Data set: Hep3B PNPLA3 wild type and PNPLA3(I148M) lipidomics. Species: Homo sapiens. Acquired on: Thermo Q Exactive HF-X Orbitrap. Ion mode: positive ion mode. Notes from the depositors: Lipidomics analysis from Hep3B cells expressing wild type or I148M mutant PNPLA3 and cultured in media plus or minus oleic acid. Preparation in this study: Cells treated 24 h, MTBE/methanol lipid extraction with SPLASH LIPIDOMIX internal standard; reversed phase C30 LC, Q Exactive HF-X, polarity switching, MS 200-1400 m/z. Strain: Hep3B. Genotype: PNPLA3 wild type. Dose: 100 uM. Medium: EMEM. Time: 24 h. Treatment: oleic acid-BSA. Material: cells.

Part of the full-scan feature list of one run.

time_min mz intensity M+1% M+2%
15.35 709.5175 1.1e6 42 -
15.36 759.6738 7.2e5 - -
15.38 730.6596 8.8e5 - -
15.38 822.5999 6.5e5 49 -
15.41 745.6564 4.9e6 46 -
15.41 776.6160 2.2e6 - -
15.41 866.6632 1.4e6 - -
15.41 725.6874 8.9e5 - -
15.41 795.6372 8.3e5 51 -
15.41 725.6091 6.0e5 - -
15.42 802.6322 7.3e6 53 14
15.42 669.5429 4.5e6 43 11
15.42 729.6605 2.2e6 - -
15.42 685.5174 1.8e6 39 19
15.42 749.6061 1.4e6 46 -
15.42 744.6489 1.2e6 - -
15.42 831.6952 7.5e5 - -
15.46 780.5903 7.4e6 50 9
15.46 664.5876 4.4e6 - -
15.46 629.5495 6.5e5 50 -
15.46 707.4915 6.2e5 - -
15.47 1151.8146 6.4e5 72 50
15.49 1134.7878 2.8e6 68 51
15.49 946.7190 2.3e6 67 18
15.49 796.6690 8.2e5 49 -
15.49 1156.7694 6.2e5 58 49
15.50 1265.8464 2.7e6 74 27
15.50 664.6358 2.5e6 - -
15.50 810.5994 2.3e6 - -
15.50 369.3514 1.2e6 - -
15.50 668.6172 1.2e6 - -
15.50 658.5538 8.6e5 45 -
15.52 634.6133 1.2e6 63 -
15.52 806.6063 1.0e6 - -
15.52 1325.8671 7.7e5 76 31
15.52 656.5955 7.1e5 - -
15.54 600.5700 1.0e6 39 -
15.55 578.5872 4.7e6 42 9
15.55 892.6506 7.4e5 68 -
15.55 622.6272 6.5e5 35 -
15.56 772.6213 1.9e6 - -
15.56 933.2701 1.8e6 83 77
15.56 638.6188 1.4e6 47 -
15.56 1237.1005 6.6e5 65 -
15.56 648.4619 6.2e5 - -
15.58 594.5820 7.7e6 43 10
15.58 616.5640 6.3e6 40 8
15.58 659.5009 1.6e6 45 -
15.58 632.5345 1.0e6 39 -
15.58 626.5717 8.3e5 36 -
15.58 217.1046 5.7e5 - -
15.59 631.5275 1.2e6 - -
15.59 1006.8602 7.4e5 - -
15.59 313.2735 7.2e5 - -
15.61 647.4590 1.3e6 - -
15.61 1027.9127 1.2e6 - -
15.61 271.1516 9.3e5 - -
15.61 352.2457 7.1e5 - -
15.63 670.5479 1.2e6 - -
15.63 685.5181 9.8e5 - -
15.64 713.6645 1.3e6 - -
15.64 1289.1327 7.0e5 78 -
15.66 684.5689 3.7e6 50 18
15.66 664.5874 3.7e6 - -
15.66 874.6314 2.5e6 59 -
15.66 652.6230 9.5e5 62 -
15.66 1315.1408 6.9e5 - -
15.66 704.6646 6.0e5 - -
15.67 1314.2018 6.4e6 78 -
15.67 669.6290 5.6e6 49 13
15.67 686.6559 4.0e6 56 17
15.67 822.6357 2.5e6 48 -
15.67 972.7341 2.1e6 67 -
15.67 771.6380 2.1e6 - -
15.67 610.5915 2.1e6 44 -
15.67 1292.2201 1.4e6 122 39
15.67 262.2530 7.0e5 - -
15.67 1054.7081 6.4e5 62 -
15.67 1110.7869 6.3e5 78 -
15.69 848.6525 6.4e6 54 -
15.69 649.6606 1.6e6 62 -
15.69 821.6499 1.3e6 - -
15.69 512.4157 1.2e6 - -
15.69 729.6890 7.1e5 - -
15.69 1263.1751 6.8e5 - -
15.69 608.5978 6.3e5 56 -
15.70 1481.2719 2.4e6 79 45
15.70 1479.2707 5.8e5 - -
15.72 631.6192 1.6e6 - -
15.72 916.6766 1.2e6 - -
15.72 1645.3391 9.4e5 110 78
15.72 796.6768 7.5e5 - -
15.72 750.6283 7.3e5 - -
15.72 426.8209 5.9e5 - -
15.72 1623.3563 5.8e5 98 -
15.73 820.5119 2.8e6 - -
15.73 807.9301 1.6e6 - -
15.73 833.1592 1.4e6 - -
15.73 1429.2408 8.0e5 - -
15.73 1232.5195 7.9e5 - -
15.75 214.4235 1.1e6 - -
15.75 446.8324 8.3e5 - -
15.76 748.6211 4.8e6 58 -
15.76 1626.3624 3.7e6 101 62
15.76 1648.3459 1.9e6 111 58
15.76 782.5675 1.4e6 - -
15.76 775.6406 1.2e6 - -
15.76 426.3189 1.2e6 - -
15.76 672.5258 1.1e6 - -
15.76 1231.0108 1.0e6 125 -
15.76 203.4232 9.7e5 - -
15.76 798.5974 5.9e5 - -
15.78 852.6405 3.1e6 - -
15.78 806.9378 2.8e6 - -
15.78 1242.0046 1.4e6 148 -
15.78 857.7202 1.2e6 59 -
15.78 825.1727 1.0e6 - -
15.78 203.6680 6.8e5 - -
15.78 688.5859 6.4e5 - -
15.78 854.6485 6.0e5 - -
15.79 903.6529 2.0e6 53 -
15.79 836.1691 1.7e6 - -
15.79 819.6930 1.6e6 42 -
15.79 897.6344 1.5e6 50 -
15.79 795.6737 1.4e6 - -
15.79 203.4171 1.3e6 - -
15.79 615.4870 1.1e6 - -
15.79 813.2705 1.0e6 - -
15.79 971.6404 7.9e5 - -
15.79 1239.4951 7.2e5 - -
15.81 813.5933 4.2e6 - -
15.81 813.5674 1.6e6 51 -
15.81 939.8453 1.1e6 82 -
15.81 822.5973 1.1e6 59 -
15.81 813.5169 7.4e5 - -
15.82 853.6416 1.1e6 - -
15.82 1613.2897 9.1e5 111 -
15.82 917.6820 7.5e5 - -
15.84 633.5799 1.7e6 49 -
15.84 796.5842 1.6e6 66 -
15.84 659.5962 1.1e6 49 -
15.84 1587.2780 1.0e6 134 82
15.84 1445.2073 8.2e5 - -
15.84 783.5707 7.8e5 - -
15.85 848.6127 2.1e6 67 -
15.85 668.5926 1.7e6 - -
15.85 1470.2166 1.1e6 79 67
15.85 1456.2595 9.8e5 - -
15.85 972.6420 5.9e5 - -
15.87 1139.8118 1.3e6 70 -
15.87 313.2735 8.0e5 - -
15.87 690.6500 6.6e5 - -
15.87 353.3048 6.1e5 - -
15.87 1482.2147 5.8e5 107 -
15.88 1122.7873 5.4e6 67 30
15.88 664.5874 5.1e6 - -
15.88 652.5875 3.2e6 41 -
15.88 658.5512 1.9e6 41 -
15.88 657.5429 1.7e6 - -
15.88 1144.7697 9.1e5 51 -
15.88 1262.1699 8.2e5 90 -
15.88 1277.1309 7.3e5 96 -
15.88 617.5501 6.7e5 - -
15.88 673.5202 6.7e5 - -
15.90 690.6029 3.3e6 43 15
15.90 664.6349 3.1e6 - -
15.90 669.5431 2.4e6 47 -
15.90 748.5839 1.6e6 40 -
15.90 246.1012 1.2e6 - -
15.90 685.5164 1.0e6 - -
15.90 1455.2556 1.0e6 - -
15.90 872.6389 9.8e5 - -
15.90 584.5761 9.4e5 49 -
15.90 1251.1167 8.0e5 76 -
15.90 647.5605 7.4e5 49 -
15.90 808.5826 7.4e5 - -
15.91 766.6550 5.7e6 55 14
15.91 806.6478 4.9e6 55 15
15.91 626.5718 1.6e6 52 -
15.91 695.5589 1.2e6 56 -
15.91 339.2891 1.1e6 - -
15.91 1444.2043 9.1e5 - -
15.91 821.5250 7.1e5 - -
15.91 986.8855 6.6e5 - -
15.91 341.3049 6.0e5 - -
15.92 631.5269 1.8e6 36 -
15.92 327.2890 7.6e5 - -
15.94 716.6180 5.8e6 53 11
15.94 721.5738 2.7e6 46 -
15.94 825.6573 2.1e6 - -
15.94 1178.8131 1.1e6 49 -
15.94 737.5473 9.7e5 66 -
15.96 838.6295 2.9e6 - -
15.97 877.6417 8.2e5 - -
15.99 688.5204 8.5e5 - -
15.99 214.4222 6.6e5 - -
16.00 839.6999 5.9e6 54 16
16.00 824.6520 4.4e6 - -
16.00 812.6663 8.0e5 - -
16.01 819.6539 1.2e6 41 -
16.01 876.6462 8.9e5 - -
16.03 864.6457 2.4e6 53 -
16.03 839.6334 1.4e6 - -
16.06 787.6130 8.7e5 - -
16.06 666.6378 8.4e5 43 -
16.06 861.6828 6.6e5 - -
16.07 785.6552 5.7e5 - -
16.10 615.5799 9.6e5 - -
16.10 781.2472 7.7e5 - -
16.12 790.6308 6.6e6 50 11
16.12 593.5977 4.5e6 40 10
16.12 850.6687 3.0e6 52 -
16.12 892.6787 2.9e6 51 19
16.12 794.1701 8.6e5 - -
16.13 678.6506 2.9e6 40 12
16.13 868.6786 1.7e6 62 24
16.13 1361.8641 1.2e6 96 -
16.13 672.5678 1.2e6 55 23
16.15 1339.8824 3.8e6 75 34
16.15 1356.9087 2.3e6 73 44
16.15 960.7349 6.4e5 78 -
16.18 810.6840 2.4e6 58 27
16.18 832.6635 1.8e6 51 21
16.18 716.6203 7.6e5 - -
16.19 1152.7981 2.9e6 67 23
16.19 598.5924 8.6e5 36 -
16.21 690.6027 1.3e6 58 22
16.21 695.5585 9.4e5 54 -
16.22 1162.8182 2.1e6 69 30
16.22 742.6340 1.1e6 - -
16.22 743.6383 8.8e5 - -
16.22 747.5939 6.0e5 - -
16.22 739.5729 5.9e5 - -
16.24 669.5428 1.5e6 49 -
16.24 730.6592 1.1e6 - -
16.24 725.6083 7.6e5 - -
16.24 794.6406 6.0e5 - -
16.25 664.5874 1.5e6 - -
16.25 685.5172 6.7e5 45 -
16.28 1005.8561 1.0e6 - -
16.28 813.6105 9.8e5 - -
16.28 857.6835 7.4e5 55 -
16.30 797.6261 3.3e6 55 17
16.30 747.6655 6.1e5 - -
16.31 792.6716 5.7e6 68 23
16.31 819.6861 1.7e6 63 -
16.31 1027.9124 1.1e6 - -
16.31 813.5962 8.6e5 - -
16.33 980.2782 6.2e6 98 90
16.33 766.6555 3.9e6 55 15
16.33 630.5794 3.0e6 39 -
16.33 837.6792 2.9e6 40 -
16.33 771.6106 2.5e6 50 17
16.33 660.6288 1.0e6 44 -
16.33 493.3885 9.1e5 36 -
16.33 682.6116 8.5e5 - -
16.33 642.6190 7.6e5 39 -
16.33 1008.2900 7.1e5 85 -
16.33 1007.2892 6.7e5 - -
16.33 652.6348 6.5e5 51 -
16.34 609.6011 1.4e6 - -
16.34 707.4908 8.5e5 - -
16.34 740.6394 6.7e5 41 -
16.34 879.7404 6.1e5 38 -
16.36 746.6572 2.2e6 - -
16.36 813.7743 6.6e5 - -
16.37 508.5452 9.8e5 37 -
16.37 572.5767 9.0e5 37 -
16.37 1028.9177 8.7e5 - -
16.37 831.6663 5.8e5 - -
16.39 721.5752 6.9e5 - -
16.40 716.6190 1.2e6 - -
16.42 939.8485 3.7e6 69 26
16.42 590.5869 3.4e6 40 -
16.42 608.5975 2.9e6 - -
16.42 990.7447 1.3e6 55 -
16.42 866.6629 6.7e5 - -
16.43 852.6449 1.2e6 52 23
16.43 956.8746 8.5e5 81 -
16.43 663.5202 8.3e5 - -
16.43 815.6364 7.7e5 - -
16.43 643.5963 6.3e5 - -
16.43 624.5644 6.0e5 - -
16.45 1289.1567 4.4e6 88 36
16.45 1310.0873 1.0e6 100 49
16.45 1177.8307 7.0e5 58 -
16.46 1158.7846 4.4e6 74 26
16.46 632.6330 2.1e6 50 -
16.46 693.6137 1.4e6 33 -
16.46 1000.9022 8.3e5 - -
16.46 214.4245 7.6e5 - -
16.46 919.8794 7.6e5 72 -
16.46 847.6258 5.9e5 - -
16.46 739.5451 5.9e5 - -
16.48 1153.8294 7.9e6 67 25
16.48 1315.1722 6.0e6 93 44
16.48 649.5765 3.8e6 61 16
16.48 1118.7921 2.4e6 62 24
16.48 832.6214 1.7e6 57 -
16.48 841.7149 1.4e6 67 27
16.48 717.6147 1.2e6 - -
16.48 1336.1011 1.2e6 94 63
16.48 214.4215 8.3e5 - -
16.48 1000.7653 7.5e5 - -
16.48 512.3007 6.7e5 - -
16.48 733.5270 6.0e5 53 -
16.49 648.6288 4.4e6 44 15
16.49 722.6293 8.2e5 39 -
16.51 630.6184 3.4e6 53 -
16.51 1305.1648 7.1e5 - -
16.54 614.5718 7.9e6 43 9
16.54 619.5272 6.0e6 41 10
16.54 579.5346 3.9e6 38 7
16.54 656.5953 2.8e6 - -
16.54 780.6707 2.4e6 44 18
16.54 830.7082 2.0e6 36 -
16.54 1237.1254 1.7e6 71 35
16.54 1216.0655 1.7e6 71 -
16.54 635.5011 1.7e6 54 -
16.54 820.6620 1.4e6 46 -
16.54 678.6505 9.2e5 - -
16.54 678.6030 7.7e5 - -
16.55 1268.0968 8.0e6 90 38
16.55 1242.0815 5.7e6 81 35
16.55 1263.1416 2.3e6 101 44
16.55 623.5610 1.1e6 - -
16.55 1279.1483 8.9e5 73 -
16.55 965.8645 8.8e5 82 -
16.55 1258.0551 6.6e5 69 -
16.57 661.5168 7.9e6 45 14
16.57 790.6869 4.2e6 27 -
16.57 684.6119 1.4e6 - -
16.57 1284.0707 9.1e5 69 37
16.60 732.5902 9.1e5 39 -
16.63 692.6188 2.5e6 52 13
16.63 697.5742 1.8e6 52 -
16.63 758.6061 1.8e6 47 -
16.63 826.6309 9.2e5 48 -
16.63 713.5499 7.0e5 - -
16.66 580.6026 3.1e6 47 8
16.69 654.6109 1.1e6 44 -
16.69 684.6507 9.4e5 - -
16.69 856.6782 6.9e5 47 -
16.69 850.6296 6.7e5 54 -
16.71 1296.2505 6.1e6 94 48
16.71 686.5848 5.3e6 53 16
16.71 612.6077 4.8e6 47 16
16.71 974.7498 4.3e6 61 25
16.71 264.2683 2.4e6 17 -
16.71 699.6036 2.0e6 - -
16.71 676.6714 1.4e6 33 -
16.71 1302.2463 1.2e6 92 48
16.71 706.6814 1.2e6 - -
16.71 1281.2588 1.0e6 - -
16.71 654.6408 9.2e5 42 -
16.71 1340.2889 7.7e5 72 46
16.71 1966.8574 7.7e5 70 -
16.71 777.7798 6.9e5 62 -
16.71 1280.2540 6.9e5 - -
16.71 600.6079 6.3e5 55 -
16.72 707.7041 1.1e6 46 -
16.72 744.6985 6.5e5 50 -
16.75 808.6213 1.7e6 58 -
16.75 838.6306 1.7e6 51 24
16.75 985.9080 1.2e6 60 -
16.77 1011.9167 2.7e6 70 -
16.77 989.8622 1.9e6 60 23
16.77 1026.9483 8.0e5 - -
16.78 947.9111 3.4e6 70 25
16.78 823.6664 2.8e6 47 -
16.78 707.4910 6.2e5 - -
16.78 810.6829 5.9e5 - -
16.81 760.6207 6.6e5 48 -
16.84 838.7119 2.0e6 53 19
16.86 628.5994 2.4e6 49 -
16.86 650.6568 1.7e6 40 -
16.87 666.6521 5.5e6 42 9
16.87 660.5689 2.2e6 35 15
16.87 586.5919 1.3e6 50 -
16.87 634.6130 8.0e5 33 -
16.87 264.2684 6.1e5 - -
16.89 1266.2016 1.4e6 97 42
16.89 696.6260 1.2e6 38 -
16.89 656.6341 1.1e6 53 18
16.89 697.6611 6.9e5 60 -
16.90 674.6450 1.7e6 47 -
16.90 714.6890 6.6e5 57 -
16.92 671.5587 9.1e5 52 -
16.93 1055.2978 3.1e6 104 64
16.93 1054.2968 2.8e6 - -
16.93 1028.9170 9.1e5 - -
16.93 826.6677 6.8e5 - -
16.95 1102.8049 9.1e5 91 37
16.95 850.6295 6.8e5 54 -
16.98 820.7032 9.9e5 71 28
16.98 636.6290 9.8e5 - -
16.98 825.6584 6.4e5 - -
17.00 662.6445 1.1e6 - -
17.00 800.6504 9.7e5 - -
17.00 644.6326 7.6e5 - -
